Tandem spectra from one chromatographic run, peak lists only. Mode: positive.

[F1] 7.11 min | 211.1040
Product m/z;Abundance
84.0635;3
86.0796;14
98.0396;12
114.0673;1
138.1026;5
154.0458;2
155.0555;2
166.0894;2
183.1101;6
211.1033;100

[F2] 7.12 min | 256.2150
Product m/z;Abundance
84.0276;13
86.0791;24
98.0757;5
130.0242;8
196.0238;6
196.0765;11
242.0870;5
251.1058;9
251.8705;6
256.2136;100

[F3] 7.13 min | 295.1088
Product m/z;Abundance
83.0720;14
86.0788;100
95.0293;10
135.0570;10
173.8802;9
196.1264;15
203.0793;10
256.2213;21
263.0980;13
275.1068;11

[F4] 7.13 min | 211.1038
Product m/z;Abundance
86.0776;28
87.0826;3
114.0680;2
149.0020;2
154.0444;5
155.1249;3
162.0718;2
176.0983;2
183.1139;5
211.1053;100

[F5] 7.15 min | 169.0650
Product m/z;Abundance
96.0325;7
97.0443;8
98.0399;14
99.0440;9
122.0291;9
127.0635;9
134.0713;7
139.0650;12
150.0251;9
169.0646;100

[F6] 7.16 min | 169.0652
Product m/z;Abundance
95.0692;5
105.0237;6
114.0683;5
121.0550;5
124.0063;8
124.0460;7
141.0756;5
150.0773;6
167.0856;6
169.0650;100

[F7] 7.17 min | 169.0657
Product m/z;Abundance
113.0398;6
114.0698;6
121.0487;7
123.0698;6
125.0738;5
140.0224;7
141.0757;12
142.1230;9
152.9646;6
169.0644;100

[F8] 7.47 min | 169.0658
Product m/z;Abundance
84.0623;13
86.0860;6
98.0363;15
114.0034;9
136.0618;12
141.0768;31
151.0352;9
169.0665;100

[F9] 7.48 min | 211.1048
Product m/z;Abundance
86.0781;21
98.0421;5
113.0865;3
114.0685;9
119.0518;3
123.0709;2
154.0482;9
155.1279;3
183.1168;7
211.1044;100

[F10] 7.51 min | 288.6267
Product m/z;Abundance
86.0781;38
110.0502;100
111.0720;21
116.0489;100
129.0786;19
178.1001;22
183.1181;22
223.1163;65
244.1255;20
251.1008;58

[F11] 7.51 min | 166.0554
Product m/z;Abundance
83.0300;13
84.9439;11
103.0322;12
115.0016;10
120.0574;100
131.0247;13
139.0958;18
147.9005;12
149.0065;12
150.0868;12

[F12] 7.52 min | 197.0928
Product m/z;Abundance
98.0404;13
105.0492;16
120.0575;7
124.0874;12
139.1257;4
154.0474;11
157.0556;4
169.1035;16
187.9320;5
197.0910;100

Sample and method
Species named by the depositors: Escherichia coli
Mass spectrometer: maXis 4G
Preparation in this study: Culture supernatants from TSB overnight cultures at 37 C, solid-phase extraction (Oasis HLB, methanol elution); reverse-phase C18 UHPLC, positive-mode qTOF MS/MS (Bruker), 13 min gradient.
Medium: tryptic soy broth
Extract: solid-phase extraction, methanol eluate
Material: culture supernatant
Study: AMG Bloom Attack
Tags: bacteria, cultures, bloom
